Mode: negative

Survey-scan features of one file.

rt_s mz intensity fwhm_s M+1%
50 678.654 1.3e2 4 -
51 245.046 3.0e2 3 -
51 333.061 2.4e2 3 -
51 504.770 1.9e2 2 -
51 640.699 1.6e2 2 -
51 350.827 1.3e2 2 -
51 128.035 9.1e1 4 -
51 332.822 7.5e1 3 -
51 197.920 2.5e2 3 -
51 469.790 1.4e2 2 -
51 259.026 1.3e2 7 -
51 608.696 1.0e2 2 -
51 333.858 7.3e1 2 -
52 195.054 9.7e1 3 -
52 102.056 5.6e1 3 -
52 355.094 3.7e1 4 -
52 107.995 5.5e1 4 -
53 353.095 1.3e2 3 -
54 603.010 1.3e2 7 -
54 135.031 6.7e1 3 -
54 738.933 6.1e1 4 -
55 316.743 2.8e2 5 -
55 318.742 1.2e2 2 -
55 700.980 5.8e1 6 -
55 565.052 5.3e2 14 16
55 126.907 1.6e2 4 -
55 368.830 8.8e1 4 -
56 162.943 1.6e2 6 -
56 606.079 1.5e2 4 26
56 566.055 9.2e1 14 33
56 262.062 8.3e1 4 -
56 267.076 4.6e1 4 -
56 404.110 5.4e2 4 -
56 575.017 4.4e2 3 16
56 601.143 2.2e2 3 -
56 710.950 1.6e2 4 -
56 955.087 1.5e2 3 38
56 920.120 1.1e2 3 -
56 945.123 8.4e1 3 -
56 1053.080 8.2e1 4 -
56 194.942 6.9e1 2 -
56 535.045 5.6e1 8 -
56 135.923 5.4e1 3 -
56 549.065 4.1e1 4 -
57 341.109 9.0e2 3 16
57 175.024 5.2e2 3 -
57 436.045 5.1e2 3 -
57 377.090 4.3e2 2 -
57 440.093 3.9e2 2 -
57 917.138 3.2e2 2 -
57 390.058 3.0e2 3 -
57 209.068 2.8e2 3 -
57 540.056 2.8e2 3 -
57 337.081 2.7e2 3 14
57 232.895 2.3e2 6 -
57 179.059 1.6e2 3 -
57 760.083 1.3e2 3 -
57 438.042 9.7e1 2 -
57 452.041 8.7e1 3 -
57 605.193 6.4e1 4 -
57 741.142 5.0e1 3 -
57 310.956 4.9e1 3 -
57 589.978 3.8e1 3 -
57 115.004 2.2e2 4 -
57 571.977 6.3e1 4 -
57 638.028 5.9e1 3 -
57 492.002 5.7e1 4 -
57 477.045 5.5e1 3 -
57 612.971 4.9e1 8 -
57 146.048 4.2e1 4 -
57 493.004 4.0e1 3 -
58 323.038 5.5e1 4 -
58 675.989 5.2e1 4 -
58 368.821 5.9e1 6 -
58 360.722 5.4e1 10 -
58 700.969 3.7e1 5 -
59 133.015 1.8e2 9 -
59 603.012 7.2e1 10 -
60 232.891 1.3e2 6 -
64 143.001 5.1e1 15 -
64 142.998 4.5e1 8 -
65 247.850 4.1e1 5 -
65 323.897 3.7e1 7 -
71 360.009 7.9e1 3 -
72 344.040 8.8e1 5 -
72 272.094 6.6e1 8 -
74 137.010 4.9e1 22 -
79 422.026 1.6e2 3 -
79 297.121 4.8e1 2 -
81 137.012 4.2e1 3 -
82 493.966 3.9e1 7 -
83 757.022 1.2e2 8 -
83 259.017 4.4e1 5 -
83 137.010 4.3e1 7 -
84 456.952 6.4e1 6 -
86 1024.165 5.9e1 9 -
86 565.055 4.5e1 16 -
86 456.956 6.8e1 6 -
86 457.963 6.1e1 10 -
86 493.959 4.2e1 19 -
87 703.074 1.3e2 8 -
87 361.032 8.0e1 7 -
87 718.028 6.7e1 8 -
87 705.063 5.4e1 8 -
87 704.068 4.8e1 9 -
87 1025.149 3.9e1 3 -
87 128.036 5.5e1 8 -
88 666.085 1.1e2 6 -
88 306.078 5.4e2 8 13
88 272.092 1.6e2 8 14
88 344.037 1.1e2 8 -
88 254.081 1.1e2 5 -
88 210.093 5.2e1 7 -
89 307.088 9.0e1 6 -
89 143.048 6.0e1 8 -
89 288.071 5.7e1 7 -
89 665.112 4.9e1 7 -
89 667.083 8.0e1 6 -
89 210.090 5.3e1 7 -
92 137.009 4.0e1 3 -
93 540.060 2.5e2 5 20
93 1021.142 4.4e1 7 53
95 428.959 4.2e1 10 -
98 436.046 2.7e2 8 15
98 456.948 8.4e1 12 -
101 358.012 2.8e3 24 -
101 755.025 5.1e2 10 27
101 769.980 1.6e2 8 33
101 361.039 1.2e2 10 -
101 739.054 7.9e1 5 -
101 1130.030 7.0e1 3 39
101 690.031 5.0e1 6 -
102 359.032 9.4e2 13 -
102 360.027 8.2e2 13 -
102 526.954 1.4e2 5 -
102 741.041 8.1e1 5 -
102 717.065 6.4e1 5 -
102 274.995 5.5e1 10 -
102 266.894 4.5e1 8 -
103 259.018 8.3e1 6 -
103 161.989 6.3e1 11 -
104 362.032 5.1e1 12 -
107 631.184 4.9e1 3 -
112 352.013 4.8e1 3 -
112 763.223 2.1e2 2 31
112 137.011 4.9e1 18 -
113 765.249 4.5e1 4 -
114 611.148 4.3e2 4 29
114 631.181 5.2e1 4 35
114 665.065 4.3e1 3 -
114 664.063 4.1e1 2 -
115 513.150 1.7e2 6 29
115 404.079 4.8e1 3 -
117 178.052 4.7e1 5 -
118 515.169 1.5e2 3 -
118 645.194 1.5e2 4 -
119 763.224 1.8e2 3 -
119 137.012 4.2e1 5 -
121 450.062 4.6e2 3 17
121 647.208 1.5e2 4 -
123 685.187 4.6e1 5 36
124 685.197 5.3e1 3 31
124 358.036 4.3e1 8 -
125 611.152 3.8e1 5 -
126 645.191 1.3e2 3 -
126 646.204 3.7e1 3 -
131 340.128 7.9e1 5 -
134 500.151 1.2e2 2 -
135 470.968 1.6e2 2 -
135 783.056 4.0e2 6 27
135 801.015 1.2e2 7 -
135 770.070 1.0e2 5 69
136 1156.116 8.5e1 4 44
136 1143.115 5.8e1 4 -
136 880.966 5.5e1 4 -
136 1140.138 5.1e1 4 -
136 372.002 4.3e3 4 -
136 373.026 3.6e3 4 -
136 1172.076 1.0e3 5 55
136 1171.069 6.6e2 5 -
136 454.003 5.7e2 3 -
136 241.004 2.8e2 4 -
136 534.106 1.5e2 4 19
136 878.981 1.1e2 3 46
136 877.968 9.0e1 5 -
136 470.014 6.7e1 4 -
136 1215.145 6.4e1 3 -
136 1252.034 5.8e1 3 -
136 373.434 5.4e1 4 -
136 1573.176 4.7e1 3 -
137 745.097 4.1e3 3 24
137 452.001 3.8e3 3 -
137 374.028 3.3e3 4 10
137 372.638 2.7e3 3 -
137 372.494 2.3e3 4 -
137 372.331 1.2e3 3 -
137 825.059 1.2e3 3 27
137 665.141 7.2e2 3 29
137 1118.158 3.9e2 3 51
137 373.267 3.7e2 4 -
137 374.602 3.4e2 3 -
137 274.993 3.2e2 5 10
137 531.963 2.8e2 3 -
137 290.989 2.0e2 4 -
137 905.019 2.0e2 3 -
137 373.614 1.8e2 3 -
137 371.634 1.5e2 3 -
137 195.036 1.4e2 5 -
137 209.993 1.3e2 3 -
137 227.027 1.3e2 4 -
137 1135.185 1.1e2 3 -
137 790.162 1.1e2 5 -
137 614.061 1.1e2 3 -
137 907.015 8.4e1 3 -
137 1547.139 5.9e1 3 49
137 1491.214 5.6e1 2 -
137 566.076 4.7e1 4 -
137 261.016 4.7e1 4 -
137 1038.203 4.1e1 3 -
137 373.669 3.9e1 3 -
137 455.996 3.9e1 5 -
137 907.167 3.8e1 4 -
137 145.055 3.7e1 6 -
138 130.035 5.6e2 4 9
138 1177.066 1.0e2 4 -
138 1544.127 9.1e1 3 -
138 194.016 8.1e1 4 -
138 863.022 4.4e1 2 -
138 1170.076 6.2e1 5 -
138 897.980 5.5e1 4 74
139 798.012 1.0e3 6 33
139 769.062 3.8e2 6 -
139 767.082 2.9e2 6 30
139 1282.230 1.7e2 2 -
139 896.990 9.2e1 6 -
139 796.020 8.5e1 5 -
139 1178.084 6.8e1 3 64
139 794.021 5.6e1 4 -
139 720.054 4.4e1 5 -
139 909.173 2.5e2 3 -
139 718.054 2.0e2 6 -
139 910.161 9.3e1 3 -
139 1284.241 9.2e1 4 -
139 802.021 6.0e1 5 -
140 248.851 6.3e1 7 -
140 536.119 1.2e2 4 24
141 470.967 1.7e2 4 -
141 442.979 5.2e1 5 -
142 137.011 5.5e1 26 -
143 418.089 2.0e2 3 -
143 538.137 5.8e1 3 -
144 464.076 3.4e2 3 20
145 163.044 4.2e1 2 -
146 208.062 5.8e1 2 -
148 303.077 1.6e2 3 -
153 374.055 1.0e2 4 19
153 432.008 5.1e1 4 -
154 147.049 4.7e1 4 -
154 164.074 7.4e1 4 12
154 338.095 7.2e1 3 -
155 463.051 2.3e2 4 18
155 406.036 9.9e1 3 -
155 480.054 5.5e1 4 -
155 479.043 2.7e2 4 -
155 477.033 2.4e2 3 19
155 481.045 4.6e1 3 -
159 341.095 4.4e1 3 -
160 315.075 2.2e2 3 -
161 374.061 4.6e2 3 15
161 322.097 7.4e1 2 26
161 466.060 5.5e1 3 -
166 138.057 1.1e2 4 -
167 137.012 4.7e1 7 -
168 504.092 7.8e1 3 -
169 495.079 3.9e1 4 33
172 479.095 3.8e2 3 -
172 480.089 3.4e2 3 -
173 577.010 4.7e1 4 -
173 446.082 3.8e1 3 -
176 432.105 5.5e1 4 -
178 484.988 9.2e1 5 -
178 728.207 4.9e1 4 -
179 386.051 2.2e3 2 -
179 387.066 4.9e2 3 -
179 388.063 3.8e2 3 16
185 137.011 4.5e1 24 -
187 518.968 5.5e1 3 -
188 420.043 1.7e3 2 -
188 421.055 3.7e2 3 -
188 422.049 3.5e2 3 19
188 518.977 6.3e1 3 -
188 436.044 5.4e2 3 16
189 508.102 9.3e1 3 23
190 323.133 1.0e3 3 -
190 324.142 1.8e2 3 -
190 377.059 6.3e1 3 -
190 393.101 4.8e1 3 -
192 384.993 7.7e1 3 -
192 372.051 4.7e1 6 -
193 285.059 8.9e2 3 -
193 286.070 1.6e2 4 -
193 153.019 6.5e1 3 -
193 203.083 6.2e1 3 -
193 429.995 6.0e1 4 -
194 137.015 5.7e1 4 -
198 551.182 1.9e2 2 -
198 343.079 7.5e1 3 -
203 593.027 6.4e1 3 -
203 493.103 2.0e3 3 -
203 494.106 1.7e3 3 -
203 428.111 1.9e2 3 -
203 496.108 1.3e2 2 -
203 942.182 9.3e1 4 -
203 860.221 6.3e1 2 -
203 1038.132 6.1e1 2 -
204 388.074 1.2e3 4 24
204 527.015 1.7e2 3 -
204 993.079 1.3e2 3 -
204 481.058 5.6e1 5 -
204 943.165 4.3e1 3 -
204 448.053 2.6e3 3 -
204 449.043 1.9e3 3 -
204 815.164 4.3e2 3 -
204 447.692 3.4e2 2 -
204 450.059 3.2e2 4 -
204 948.035 3.0e2 3 46
204 940.178 2.7e2 4 -
204 447.558 1.7e2 2 -
204 917.105 1.4e2 3 -
204 817.173 1.2e2 3 -
204 919.081 1.1e2 3 -
204 933.070 7.1e1 3 -
204 248.849 6.1e1 4 -
205 479.050 2.9e2 4 -
205 545.980 2.1e2 4 28
205 463.053 1.1e2 5 -
205 259.016 8.9e1 3 -
205 290.988 5.9e1 4 -
205 576.111 4.9e1 3 -
205 597.943 4.9e1 3 -
205 517.988 4.6e1 3 -
205 721.008 4.0e1 2 -
205 499.974 3.8e1 3 -
205 517.031 3.8e1 5 -
206 451.055 2.4e2 6 -
207 223.062 2.9e2 2 16
207 137.017 7.5e1 3 -
212 388.076 3.8e2 3 -
213 446.120 1.4e2 4 -
214 137.014 4.1e1 5 -
221 521.203 4.9e1 3 -
222 508.103 1.0e2 3 -
224 771.206 3.7e2 3 37
225 739.213 1.3e3 3 37
226 444.003 5.9e1 2 -
228 434.065 7.4e2 3 20
228 450.060 4.5e2 3 19
229 423.068 2.1e2 2 -
229 424.062 1.6e2 3 19
230 248.071 7.5e1 4 -
230 386.116 1.2e3 3 -
230 205.047 1.2e3 2 -
230 223.060 9.8e2 3 -
230 824.155 6.5e2 3 43
230 247.063 4.7e2 3 -
230 530.041 4.1e2 4 -
230 1210.289 3.1e2 3 -
230 265.075 1.9e2 3 -
230 325.096 1.9e2 2 -
230 164.049 1.7e2 3 12
230 771.235 1.7e2 2 43
230 1212.287 1.4e2 3 -
230 873.177 1.3e2 2 -
230 872.170 1.3e2 3 -
230 473.097 8.3e1 3 -
230 221.084 5.9e1 4 -
230 841.204 5.8e1 3 -
230 528.046 4.9e1 4 -
230 860.134 4.6e1 3 -
231 387.127 2.9e2 3 -
231 190.028 2.8e2 3 11
231 531.046 2.7e2 4 23
231 206.057 2.2e2 2 -
231 551.183 1.4e2 5 31
231 224.069 1.4e2 4 -
231 769.229 1.2e2 4 42
231 501.087 9.2e1 3 -
231 870.176 6.3e1 2 -
231 427.111 5.8e1 4 -
231 526.042 5.7e1 3 -
231 822.164 5.4e1 4 -
231 179.073 5.0e1 3 -
231 453.106 5.0e1 2 -
231 116.930 4.4e1 4 -
232 593.154 8.3e1 3 -
233 233.071 1.3e2 3 -
234 755.214 1.9e2 3 -
234 232.075 1.7e2 3 -
235 955.129 7.2e1 3 -
235 977.136 3.9e1 3 -
